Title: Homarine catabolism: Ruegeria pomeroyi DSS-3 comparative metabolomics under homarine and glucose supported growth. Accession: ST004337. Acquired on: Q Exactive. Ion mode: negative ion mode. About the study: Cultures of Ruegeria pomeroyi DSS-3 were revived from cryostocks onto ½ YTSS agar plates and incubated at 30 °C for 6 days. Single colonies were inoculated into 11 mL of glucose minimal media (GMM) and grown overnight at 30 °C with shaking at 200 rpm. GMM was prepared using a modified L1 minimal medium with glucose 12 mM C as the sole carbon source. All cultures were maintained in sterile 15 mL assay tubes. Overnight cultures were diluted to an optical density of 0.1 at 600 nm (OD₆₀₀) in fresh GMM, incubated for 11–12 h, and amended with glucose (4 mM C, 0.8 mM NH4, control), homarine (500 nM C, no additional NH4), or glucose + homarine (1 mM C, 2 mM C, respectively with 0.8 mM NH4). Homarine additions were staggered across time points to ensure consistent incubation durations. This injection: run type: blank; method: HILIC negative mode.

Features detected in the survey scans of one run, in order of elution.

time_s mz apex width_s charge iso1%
253 187.062 8.1e4 10 - -
253 116.024 6.9e4 10 - -
253 146.035 5.7e4 12 - -
253 185.082 5.2e4 10 - -
253 119.024 5.2e4 17 - -
253 160.051 4.8e4 24 - -
253 107.037 4.5e4 19 - -
253 134.059 4.0e4 8 - -
254 82.048 8.3e4 115 - -
254 140.046 5.2e4 15 - -
254 336.899 4.3e4 13 - -
254 98.035 3.7e4 6 - -
254 150.030 3.5e4 6 - -
255 339.200 4.5e4 11 - -
256 161.082 5.3e4 11 - -
256 123.901 4.4e4 12 - -
256 200.094 4.0e4 8 - -
256 164.082 3.6e4 16 - -
256 123.019 3.5e4 13 - -
256 114.935 3.2e4 16 - -
257 189.077 6.1e4 30 - -
257 85.998 3.7e4 13 - -
258 226.878 5.5e4 29 - -
258 185.003 4.9e4 17 - -
258 165.077 4.5e4 30 - -
258 216.089 4.3e4 11 - -
258 171.102 4.2e4 49 - -
259 71.013 4.1e4 9 - -
260 310.902 8.5e4 12 - -
260 123.066 5.1e4 19 - -
260 135.055 4.8e4 14 - -
260 190.073 4.8e4 19 - -
260 165.019 4.1e4 28 - -
260 135.970 4.0e4 17 - -
260 337.331 3.6e4 9 - -
260 294.179 3.3e4 13 - -
261 76.003 3.6e4 8 - -
261 108.039 3.3e4 10 - -
263 61.003 7.8e4 10 - -
264 61.016 1.1e5 14 - -
264 94.029 4.9e4 18 - -
264 206.163 4.9e4 10 - -
264 84.027 3.9e4 16 - -
264 84.019 3.9e4 20 - -
264 162.959 3.7e4 7 - -
264 157.011 3.5e4 4 - -
264 126.030 3.4e4 18 - -
264 115.006 6.2e4 16 - -
264 269.249 3.5e4 7 - -
265 265.157 3.7e4 9 - -
266 146.024 5.6e4 24 - -
267 61.017 1.3e5 5 - -
268 71.013 4.6e4 8 - -
272 313.931 1.4e5 37 - -
272 128.009 3.4e4 5 - -
273 65.997 2.5e5 16 - -
273 69.008 1.1e5 8 - -
273 108.019 1.0e5 6 - -
273 165.077 8.0e4 20 - -
273 67.029 7.5e4 11 - -
273 138.030 5.8e4 8 - -
273 85.039 4.3e4 7 - -
275 107.043 2.5e5 17 - -
275 205.159 2.5e5 394 - -
275 134.071 1.0e5 9 - -
275 149.046 8.4e4 7 - -
275 89.013 4.5e4 9 - -
276 248.080 8.0e4 32 - -
277 161.913 9.2e4 17 - -
277 61.026 5.9e4 45 - -
277 355.187 5.5e4 13 - -
278 261.096 2.0e5 35 - -
278 63.999 7.0e4 271 - -
278 183.036 6.1e4 16 - -
279 112.984 2.1e5 153 - -
279 147.962 1.3e5 14 - -
279 249.891 6.2e4 9 - -
279 126.904 5.3e4 12 - -
280 120.056 3.4e5 13 - -
280 61.017 1.0e5 8 - -
280 160.051 8.7e4 7 - -
280 304.086 6.9e4 13 - -
281 61.998 1.2e5 41 - -
281 93.008 9.9e4 13 - -
282 163.062 3.3e5 7 - -
282 131.035 2.7e5 16 - -
282 148.051 2.6e5 12 - -
282 118.040 2.6e5 11 - -
282 150.066 2.3e5 5 - -
282 171.067 2.3e5 11 - -
282 122.035 2.2e5 9 - -
282 130.040 2.2e5 16 - -
282 147.067 2.1e5 9 - -
282 175.062 1.9e5 6 - -
282 157.051 1.7e5 18 - -
282 159.067 1.7e5 9 - -
282 177.077 1.5e5 8 - -
282 172.062 1.4e5 11 - -
282 133.040 1.4e5 6 - -
282 189.078 1.4e5 8 - -
282 214.081 1.2e5 11 - -
282 90.008 1.2e5 9 - -
282 202.073 1.1e5 9 - -
282 161.046 7.9e4 7 - -
282 162.078 7.4e4 18 - -
282 339.200 5.6e4 7 - -
282 173.046 5.6e4 10 - -
282 129.018 4.7e4 8 - -
283 124.983 1.5e5 18 - -
283 207.066 5.9e4 19 - -
283 210.078 4.3e4 7 - -
284 209.948 3.2e5 18 - -
284 248.893 2.7e5 16 - -
284 250.892 1.3e5 16 - -
284 273.076 1.2e5 21 - -
284 88.003 1.1e5 152 - -
284 180.090 9.8e4 29 - -
284 211.946 7.6e4 16 - -
284 112.014 5.4e4 78 - -
284 226.869 7.0e4 32 - -
284 76.011 6.3e4 36 - -
285 66.008 1.9e5 10 - -
285 108.055 1.3e5 7 - -
285 61.036 1.1e5 13 - -
285 69.008 1.1e5 9 - -
285 101.023 5.9e4 37 - -
285 61.004 5.3e4 15 - -
286 61.001 2.9e5 36 - -
287 73.028 1.4e5 167 - -
287 135.097 8.1e4 32 - -
287 157.011 4.1e4 32 - -
288 61.115 1.5e5 7 - -
288 325.184 7.4e4 45 - -
289 231.943 5.4e4 18 - -
289 162.939 3.2e4 10 - -
290 235.953 3.2e5 32 - -
290 180.093 2.0e5 31 - -
291 214.080 1.4e5 43 - -
291 61.016 7.2e4 9 - -
291 146.024 5.2e4 26 - -
293 72.008 5.3e4 83 - -
294 156.996 4.0e4 15 - -
294 265.158 3.3e4 22 - -
295 178.080 9.5e4 35 - -
296 145.051 2.6e5 6 - -
296 95.024 1.3e5 6 - -
296 283.637 4.4e4 133 - -
296 61.004 4.4e4 12 - -
296 123.067 4.3e4 7 - -
296 123.901 3.5e4 8 - -
297 138.019 3.9e4 25 - -
301 76.987 9.6e4 19 - -
301 76.003 5.7e4 9 - -
301 110.043 4.2e4 8 - -
302 83.035 4.2e4 5 - -
302 101.023 3.8e4 12 - -
304 164.065 2.7e5 40 - -
304 283.630 3.8e4 61 - -
305 234.932 3.5e4 33 - -
306 171.067 1.7e5 6 - -
306 161.046 6.4e4 13 - -
306 190.073 5.4e4 14 - -
306 133.059 4.8e4 11 - -
306 216.089 4.7e4 9 - -
306 115.039 4.1e4 26 - -
306 185.082 4.0e4 7 - -
306 160.051 3.7e4 10 - -
308 177.077 1.3e5 6 - -
308 173.082 1.3e5 9 - -
308 135.067 1.2e5 8 - -
308 198.078 1.1e5 10 - -
308 108.019 1.1e5 7 - -
308 108.055 1.0e5 6 - -
308 93.008 8.7e4 17 - -
308 100.039 7.2e4 21 - -
308 161.082 7.0e4 8 - -
308 61.016 6.2e4 11 - -
308 174.078 6.0e4 9 - -
308 117.928 5.7e4 52 - -
308 98.035 5.7e4 6 - -
308 135.030 5.3e4 11 - -
308 165.077 5.3e4 13 - -
308 184.062 5.0e4 9 - -
308 132.019 4.3e4 12 - -
308 119.024 4.0e4 7 - -
308 148.062 3.9e4 6 - -
308 210.078 3.9e4 11 - -
308 116.034 3.9e4 10 - -
309 226.861 3.9e4 18 - -
310 118.004 4.6e4 20 - -
310 128.009 4.2e4 33 - -
310 114.934 3.7e4 29 - -
310 130.040 2.2e5 9 - -
310 84.019 6.9e4 11 - -
310 164.046 4.3e4 7 - -
310 122.966 3.7e4 12 - -
315 96.959 2.4e5 5 - -
316 310.902 8.9e4 35 - -
316 72.992 3.7e4 8 - -
316 149.076 3.7e4 15 - -
